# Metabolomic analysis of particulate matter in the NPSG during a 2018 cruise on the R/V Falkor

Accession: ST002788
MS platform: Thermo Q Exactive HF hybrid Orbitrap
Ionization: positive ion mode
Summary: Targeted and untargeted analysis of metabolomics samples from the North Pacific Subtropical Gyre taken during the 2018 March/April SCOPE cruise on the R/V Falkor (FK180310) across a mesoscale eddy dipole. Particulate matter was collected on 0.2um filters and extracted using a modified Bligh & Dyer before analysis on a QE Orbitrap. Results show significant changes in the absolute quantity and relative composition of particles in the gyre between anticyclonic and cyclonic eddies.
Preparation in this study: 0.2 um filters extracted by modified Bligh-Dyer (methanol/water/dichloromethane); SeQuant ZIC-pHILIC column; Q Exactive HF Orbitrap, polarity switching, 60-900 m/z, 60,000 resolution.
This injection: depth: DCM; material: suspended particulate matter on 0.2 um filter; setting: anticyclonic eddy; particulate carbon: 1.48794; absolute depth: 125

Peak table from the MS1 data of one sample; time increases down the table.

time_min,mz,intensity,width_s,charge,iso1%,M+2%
10.27,287.149,4.7e4,198,-,-,-
10.27,138.055,3.7e4,13,-,-,-
10.27,88.051,3.6e4,10,-,-,-
10.27,201.039,3.6e4,8,-,-,-
10.27,275.149,3.6e4,10,-,-,-
10.27,146.129,3.5e4,7,-,-,-
10.27,184.097,3.4e4,7,-,-,-
10.27,338.181,3.3e4,19,-,-,-
10.29,232.191,3.7e4,28,-,-,-
10.30,141.001,3.7e4,7,-,-,-
10.30,153.102,3.6e4,5,-,-,-
10.33,118.062,1.1e5,11,-,-,-
10.33,88.040,8.4e4,27,-,-,-
10.35,106.050,9.4e4,17,-,-,-
10.35,273.170,4.0e4,15,-,-,-
10.35,236.149,4.0e4,64,-,-,-
10.35,247.167,3.4e4,9,-,-,-
10.35,277.199,3.1e4,13,-,-,-
10.36,101.060,2.0e5,573,-,-,-
10.36,335.189,4.2e4,59,-,-,-
10.36,396.223,2.9e4,6,-,-,-
10.38,295.191,3.7e4,12,-,-,-
10.39,180.062,8.8e4,15,-,-,-
10.39,244.118,3.7e4,12,-,-,-
10.39,256.264,3.0e4,6,-,-,-
10.41,75.100,4.0e4,17,-,-,-
10.41,177.994,3.9e4,7,-,-,-
10.41,126.092,3.6e4,8,-,-,-
10.41,107.050,3.3e4,16,-,-,-
10.41,177.055,3.2e4,11,-,-,-
10.43,76.040,1.8e5,16,-,-,-
10.43,161.133,3.1e4,10,-,-,-
10.44,145.061,1.0e5,12,-,-,-
10.44,191.107,4.3e4,25,-,-,-
10.44,434.239,3.4e4,9,-,-,-
10.46,165.051,7.5e4,186,-,-,-
10.46,232.155,7.4e4,451,-,-,-
10.46,259.118,5.0e4,56,-,-,-
10.46,272.149,3.8e4,37,-,-,-
10.46,283.116,3.6e4,18,-,-,-
10.46,237.955,3.4e4,7,-,-,-
10.47,116.107,1.4e5,214,-,-,-
10.47,246.134,5.9e4,220,-,-,-
10.47,227.091,3.9e4,42,-,-,-
10.47,354.099,3.8e4,10,-,-,-
10.47,220.154,3.2e4,6,-,-,-
10.47,336.326,3.0e4,11,-,-,-
10.50,244.191,3.8e4,40,-,-,-
10.50,200.042,3.3e4,8,-,-,-
10.52,140.004,1.4e5,193,-,-,-
10.52,125.045,1.2e5,199,-,-,-
10.52,227.212,4.9e4,196,-,-,-
10.52,266.160,4.9e4,199,-,-,-
10.52,310.310,4.1e4,11,-,-,-
10.52,422.239,3.7e4,12,-,-,-
10.52,257.102,3.1e4,19,-,-,-
10.53,183.029,2.2e5,196,-,-,-
10.53,123.117,1.5e5,543,-,-,-
10.53,186.113,8.2e4,473,-,-,-
10.53,88.113,7.9e4,614,-,-,-
10.53,269.138,7.3e4,355,-,-,-
10.53,346.223,6.5e4,205,-,-,-
10.53,313.045,6.0e4,66,-,-,-
10.53,210.113,5.4e4,220,-,-,-
10.53,227.018,5.1e4,162,-,-,-
10.53,348.071,5.0e4,27,-,-,-
10.53,185.154,4.7e4,221,-,-,-
10.53,374.217,4.5e4,209,-,-,-
10.53,378.249,4.2e4,18,-,-,-
10.53,346.186,4.0e4,39,-,-,-
10.53,267.122,3.4e4,19,-,-,-
10.55,234.134,1.6e5,211,-,-,-
10.55,357.099,1.0e5,67,-,-,-
10.55,390.212,4.4e4,119,-,-,-
10.55,290.269,3.2e4,6,-,-,-
10.56,286.165,3.8e4,14,-,-,-
10.56,87.056,3.8e4,14,-,-,-
10.56,141.001,3.6e4,8,-,-,-
10.56,220.920,3.5e4,20,-,-,-
10.56,85.029,3.3e4,16,-,-,-
10.56,267.977,2.9e4,7,-,-,-
10.58,226.937,1.2e5,4,-,-,-
10.58,80.948,1.1e5,4,-,-,-
10.58,140.082,7.2e4,47,-,-,-
10.58,113.071,6.2e4,33,-,-,-
10.58,85.077,6.0e4,14,-,-,-
10.58,271.116,5.9e4,145,-,-,-
10.58,100.087,5.8e4,32,-,-,-
10.58,284.927,5.4e4,8,-,-,-
10.58,375.037,4.9e4,17,-,-,-
10.58,285.133,4.8e4,202,-,-,-
10.58,131.082,4.6e4,16,-,-,-
10.58,327.142,4.0e4,17,-,-,-
10.58,228.160,3.7e4,62,-,-,-
10.59,313.164,4.8e4,207,-,-,-
10.59,332.170,4.6e4,104,-,-,-
10.59,83.086,3.5e4,10,-,-,-
10.59,237.955,3.2e4,12,-,-,-
10.61,366.212,6.1e4,104,-,-,-
10.61,303.959,4.8e4,51,-,-,-
10.61,273.170,3.5e4,15,-,-,-
10.61,157.170,3.4e4,23,-,-,-
10.63,165.071,1.9e5,199,-,-,-
10.63,139.123,1.3e5,522,-,-,-
10.63,170.118,1.3e5,540,-,-,-
10.63,175.072,7.6e4,20,-,-,-
10.63,226.021,4.7e4,151,-,-,-
10.63,173.117,4.6e4,197,-,-,-
10.63,175.112,4.5e4,177,-,-,-
10.63,416.051,3.9e4,18,-,-,-
10.63,336.326,3.2e4,9,-,-,-
10.64,276.181,9.3e4,205,-,-,-
10.64,294.191,6.8e4,197,-,-,-
10.64,315.180,5.0e4,211,-,-,-
10.64,313.143,4.8e4,47,-,-,-
10.64,410.239,4.1e4,42,-,-,-
10.64,152.082,3.5e4,24,-,-,-
10.64,138.055,3.5e4,10,-,-,-
10.64,110.105,3.3e4,21,-,-,-
10.64,159.117,3.1e4,17,-,-,-
10.64,153.102,2.9e4,8,-,-,-
10.66,225.123,3.9e4,6,-,-,-
10.66,222.149,3.7e4,31,-,-,-
10.67,128.071,5.3e4,211,-,-,-
10.67,172.116,3.4e4,12,-,-,-
10.69,176.103,1.0e5,14,-,-,-
10.69,126.041,1.0e5,199,-,-,-
10.69,102.128,5.0e4,98,-,-,-
10.70,159.077,9.9e4,17,-,-,-
10.70,314.002,3.5e4,12,-,-,-
10.72,331.175,3.2e4,7,-,-,-
10.73,376.197,3.7e4,5,-,-,-
10.73,434.239,3.5e4,7,-,-,-
10.75,207.102,4.3e4,85,-,-,-
10.75,85.029,3.9e4,25,-,-,-
10.75,221.117,3.8e4,22,-,-,-
10.75,310.310,3.7e4,66,-,-,-
10.75,122.547,3.6e4,29,-,-,-
10.75,283.116,3.3e4,6,-,-,-
10.75,249.185,3.2e4,7,-,-,-
10.76,136.022,4.7e4,30,-,-,-
10.76,131.082,3.8e4,14,-,-,-
10.76,165.064,3.7e4,6,-,-,-
10.76,176.092,3.4e4,7,-,-,-
10.76,142.123,2.9e4,6,-,-,-
10.78,252.083,6.5e4,13,-,-,-
10.78,122.105,4.3e4,10,-,-,-
10.78,184.181,4.1e4,19,-,-,-
10.78,438.270,3.3e4,8,-,-,-
10.78,71.050,3.1e4,20,-,-,-
10.78,142.086,3.1e4,10,-,-,-
10.78,106.066,2.9e4,6,-,-,-
10.79,98.097,4.8e4,188,-,-,-
10.79,232.004,4.7e4,11,-,-,-
10.79,143.011,3.7e4,13,-,-,-
10.79,147.081,3.5e4,13,-,-,-
10.79,138.055,3.3e4,14,-,-,-
10.79,220.154,2.8e4,7,-,-,-
10.81,211.056,8.8e4,15,-,-,-
10.81,141.001,3.7e4,6,-,-,-
10.81,86.072,3.2e4,20,-,-,-
10.82,233.038,8.0e4,15,-,-,-
10.82,291.029,4.2e4,7,-,-,-
10.82,275.149,3.6e4,33,-,-,-
10.84,102.055,1.4e5,18,-,-,-
10.84,314.998,4.1e4,87,-,-,-
10.84,277.199,3.0e4,7,-,-,-
10.86,264.181,4.5e4,188,-,-,-
10.86,341.104,3.7e4,50,-,-,-
10.86,138.028,3.3e4,17,-,-,-
10.86,167.067,3.2e4,8,-,-,-
10.87,182.045,1.5e5,94,-,-,-
10.87,172.097,5.2e4,208,-,-,-
10.87,154.123,4.9e4,88,-,-,-
10.87,390.249,3.7e4,19,-,-,-
10.87,244.118,3.5e4,16,-,-,-
10.87,87.056,3.2e4,6,-,-,-
10.89,295.190,3.8e4,13,-,-,-
10.89,222.149,3.4e4,11,-,-,-
10.89,290.269,3.1e4,9,-,-,-
10.89,199.181,3.1e4,9,-,-,-
10.89,256.264,2.9e4,6,-,-,-
10.89,319.194,2.7e4,11,-,-,-
10.90,237.954,2.7e4,8,-,-,-
10.93,157.122,3.3e4,17,-,-,-
10.95,352.233,6.5e4,124,-,-,-
10.95,133.101,6.0e4,503,-,-,-
10.95,417.126,4.9e4,10,-,-,-
10.95,336.326,3.6e4,9,-,-,-
10.95,106.066,3.0e4,5,-,-,-
10.96,377.146,2.3e5,11,-,-,-
10.96,261.134,5.2e4,205,-,-,-
10.96,214.144,4.4e4,107,-,-,-
10.96,286.165,3.5e4,24,-,-,-
10.96,272.149,3.5e4,18,-,-,-
10.96,408.259,2.7e4,8,-,-,-
10.98,371.187,9.3e4,11,-,-,-
10.98,354.099,3.4e4,14,-,-,-
10.98,225.123,3.1e4,10,-,-,-
10.98,140.079,2.8e4,7,-,-,-
10.99,201.112,1.0e5,514,-,-,-
10.99,139.087,3.6e4,11,-,-,-
10.99,142.123,3.4e4,11,-,-,-
10.99,274.201,3.2e4,5,-,-,-
10.99,122.970,3.0e4,8,-,-,-
10.99,143.055,3.0e4,16,-,-,-
11.01,418.160,1.2e5,12,-,-,-
11.01,297.170,4.8e4,197,-,-,-
11.01,162.076,3.9e4,6,-,-,-
11.01,313.144,3.8e4,10,-,-,-
11.01,172.116,3.7e4,6,-,-,-
11.01,378.249,3.5e4,45,-,-,-
11.01,161.014,3.3e4,10,-,-,-
11.01,289.165,3.3e4,6,-,-,-
11.01,205.122,3.1e4,6,-,-,-
11.02,184.105,3.9e4,25,-,-,-
11.04,299.185,3.8e4,10,-,-,-
11.04,143.154,3.8e4,7,-,-,-
11.04,188.092,3.6e4,31,-,-,-
11.05,175.083,4.3e4,8,-,-,-
11.05,85.077,3.8e4,18,-,-,-
11.05,83.086,3.4e4,34,-,-,-
11.05,226.144,3.4e4,6,-,-,-
11.07,134.045,1.4e5,17,-,-,-
11.07,196.097,5.2e4,178,-,-,-
11.07,317.160,3.9e4,9,-,-,-
11.07,157.122,3.0e4,9,-,-,-
11.09,86.072,2.6e4,7,-,-,-
11.10,101.026,1.3e5,198,-,-,-
11.10,413.988,3.8e4,29,-,-,-
11.12,127.112,5.8e4,470,-,-,-
11.12,360.238,3.4e4,25,-,-,-
11.12,138.055,3.1e4,20,-,-,-
11.12,327.142,2.8e4,5,-,-,-
11.13,94.113,4.1e4,6,-,-,-
11.13,71.050,3.0e4,15,-,-,-
11.15,87.056,3.4e4,10,-,-,-
11.15,222.149,3.1e4,5,-,-,-
11.18,184.073,1.0e5,26,-,-,-
11.18,154.123,4.8e4,112,-,-,-
11.18,165.064,4.5e4,77,-,-,-
11.18,89.060,3.5e4,30,-,-,-
11.18,220.154,3.1e4,20,-,-,-
11.19,140.021,5.8e4,198,-,-,-
11.19,259.118,5.5e4,136,-,-,-
11.19,201.039,5.1e4,150,-,-,-
11.19,198.149,4.4e4,202,-,-,-
11.19,295.190,3.6e4,6,-,-,-
11.19,205.122,2.6e4,6,-,-,-
11.21,199.042,1.5e5,195,-,-,-
11.21,236.113,4.2e4,19,-,-,-
11.21,113.071,4.2e4,30,-,-,-
11.21,199.181,3.3e4,8,-,-,-
11.21,142.123,3.3e4,8,-,-,-
11.21,289.165,3.1e4,10,-,-,-
11.21,127.098,2.6e4,7,-,-,-
11.22,225.021,1.7e5,196,-,-,-
11.22,354.099,3.7e4,9,-,-,-
11.22,167.067,3.4e4,19,-,-,-
11.24,313.000,1.4e5,194,-,-,-
11.24,245.969,3.3e4,14,-,-,-
11.25,124.004,8.5e4,195,-,-,-
11.25,244.118,3.5e4,27,-,-,-
11.25,140.079,3.0e4,20,-,-,-
11.25,128.107,3.0e4,8,-,-,-
11.27,239.022,1.4e5,163,-,-,-
11.27,327.180,4.1e4,13,-,-,-
11.27,152.128,3.9e4,10,-,-,-
11.27,183.113,3.0e4,18,-,-,-
11.29,162.929,3.4e4,11,-,-,-
11.29,237.112,3.0e4,8,-,-,-
11.29,98.995,3.0e4,9,-,-,-
11.29,176.092,2.9e4,7,-,-,-
11.32,198.008,3.4e4,24,-,-,-
11.32,111.067,3.0e4,8,-,-,-
11.32,256.264,3.0e4,5,-,-,-
11.33,100.087,3.9e4,54,-,-,-
11.36,222.149,4.2e4,16,-,-,-
11.36,448.255,3.1e4,8,-,-,-
11.36,159.117,3.0e4,7,-,-,-
11.38,151.112,1.0e5,504,-,-,-
11.39,278.212,3.1e4,7,-,-,-
11.39,110.069,2.4e4,5,-,-,-
11.41,314.002,2.6e4,7,-,-,-
11.42,331.175,3.9e4,13,-,-,-
11.42,161.133,3.5e4,38,-,-,-
11.42,137.133,3.2e4,63,-,-,-
11.42,330.191,2.9e4,19,-,-,-
11.42,123.965,2.7e4,11,-,-,-
11.44,85.077,3.9e4,26,-,-,-
11.44,228.160,3.7e4,8,-,-,-
11.44,184.181,3.2e4,12,-,-,-
11.46,227.082,8.0e4,16,-,-,-
11.46,178.123,4.1e4,51,-,-,-
11.46,244.191,3.8e4,31,-,-,-
11.46,106.066,2.8e4,9,-,-,-
11.46,277.199,2.8e4,11,-,-,-
11.47,226.047,6.4e4,13,-,-,-
11.49,116.119,3.9e4,18,-,-,-
11.49,152.047,3.9e4,28,-,-,-
11.49,295.191,3.7e4,8,-,-,-
11.49,356.280,3.0e4,7,-,-,-
11.49,225.123,3.0e4,15,-,-,-
11.50,411.989,9.0e4,101,-,-,-
11.50,390.249,3.2e4,19,-,-,-
11.50,259.154,3.1e4,13,-,-,-
11.52,112.051,6.0e4,212,-,-,-
11.52,216.123,3.3e4,12,-,-,-
11.52,88.051,3.0e4,17,-,-,-
11.52,101.985,2.8e4,11,-,-,-
11.53,158.165,2.6e4,10,-,-,-
11.55,318.155,4.3e4,22,-,-,-
11.55,117.103,3.1e4,15,-,-,-
11.56,221.117,4.2e4,51,-,-,-
11.56,146.129,3.5e4,26,-,-,-
11.58,283.116,3.2e4,17,-,-,-
11.59,181.170,1.0e5,501,-,-,-
11.59,129.091,8.1e4,210,-,-,-
11.59,249.185,4.6e4,56,-,-,-
11.59,413.988,4.1e4,44,-,-,-
11.59,232.191,4.0e4,112,-,-,-
11.59,184.105,3.7e4,18,-,-,-
11.59,192.102,3.6e4,24,-,-,-
11.59,126.092,3.4e4,18,-,-,-
11.59,220.154,3.1e4,20,-,-,-
11.61,187.144,5.7e4,29,-,-,-
11.61,111.040,4.5e4,50,-,-,-
11.61,354.099,3.7e4,17,-,-,-
11.61,376.197,3.7e4,34,-,-,-
11.61,207.138,3.6e4,41,-,-,-
11.61,410.239,3.6e4,30,-,-,-
11.61,357.191,3.5e4,85,-,-,-
11.61,274.201,3.0e4,10,-,-,-
11.61,143.055,2.8e4,8,-,-,-
11.61,173.993,2.8e4,7,-,-,-
11.62,173.031,8.3e4,13,-,-,-
11.62,167.068,3.8e4,14,-,-,-
11.62,122.970,3.8e4,92,-,-,-
11.62,87.056,3.6e4,37,-,-,-
11.62,105.954,3.0e4,9,-,-,-
11.62,273.170,2.9e4,18,-,-,-
11.64,142.054,1.1e5,198,-,-,-
11.64,331.175,4.3e4,50,-,-,-
11.64,408.259,3.6e4,24,-,-,-
11.64,335.189,3.5e4,40,-,-,-
11.64,142.002,3.2e4,7,-,-,-
11.64,138.099,3.1e4,11,-,-,-
11.64,183.113,3.1e4,11,-,-,-
11.64,218.956,2.7e4,7,-,-,-
11.66,272.150,3.9e4,49,-,-,-
11.66,139.087,3.4e4,27,-,-,-
11.66,94.113,3.2e4,7,-,-,-
11.67,84.012,1.8e5,200,-,-,-
11.67,245.139,5.9e4,214,-,-,-
11.67,154.948,3.5e4,12,-,-,-
11.67,89.108,3.3e4,11,-,-,-
11.69,118.035,1.1e5,172,-,-,-
11.69,93.041,4.2e4,106,-,-,-
11.69,226.108,4.1e4,57,-,-,-
11.69,279.159,3.5e4,12,-,-,-
11.69,159.117,3.2e4,6,-,-,-
11.69,289.165,3.1e4,21,-,-,-
11.70,138.055,3.4e4,22,-,-,-
11.72,160.013,3.2e4,4,-,-,-
11.72,277.199,3.1e4,14,-,-,-
11.75,214.144,4.6e4,111,-,-,-
11.75,138.028,4.2e4,53,-,-,-
11.75,89.060,3.8e4,6,-,-,-
11.75,341.104,3.2e4,12,-,-,-
11.75,100.087,2.9e4,6,-,-,-
11.78,152.082,3.5e4,32,-,-,-
11.78,310.186,3.0e4,7,-,-,-
11.79,152.128,3.8e4,39,-,-,-
11.79,244.191,3.4e4,31,-,-,-
11.79,222.149,3.4e4,11,-,-,-
11.81,227.091,3.7e4,17,-,-,-
11.81,140.079,3.0e4,7,-,-,-
11.81,267.122,2.7e4,5,-,-,-
11.81,290.269,2.7e4,8,-,-,-
11.82,325.201,3.6e4,23,-,-,-
11.82,267.977,3.4e4,31,-,-,-
11.82,199.181,3.4e4,42,-,-,-
11.82,220.155,3.4e4,11,-,-,-
11.82,220.990,2.9e4,14,-,-,-
11.84,71.050,3.2e4,21,-,-,-
11.87,303.959,6.0e4,101,-,-,-
11.89,253.965,4.4e4,102,-,-,-
11.89,221.117,3.5e4,6,-,-,-
11.89,325.165,2.8e4,13,-,-,-
11.89,94.113,2.8e4,6,-,-,-
11.90,408.260,3.0e4,15,-,-,-
11.90,126.092,2.9e4,15,-,-,-
11.90,157.122,2.7e4,9,-,-,-
11.92,89.108,3.2e4,12,-,-,-
11.92,88.040,3.0e4,11,-,-,-
11.93,114.055,2.5e4,10,-,-,-
11.95,271.191,3.1e4,16,-,-,-
11.96,314.998,3.6e4,13,-,-,-
11.96,123.965,3.0e4,5,-,-,-
11.96,295.191,2.7e4,6,-,-,-
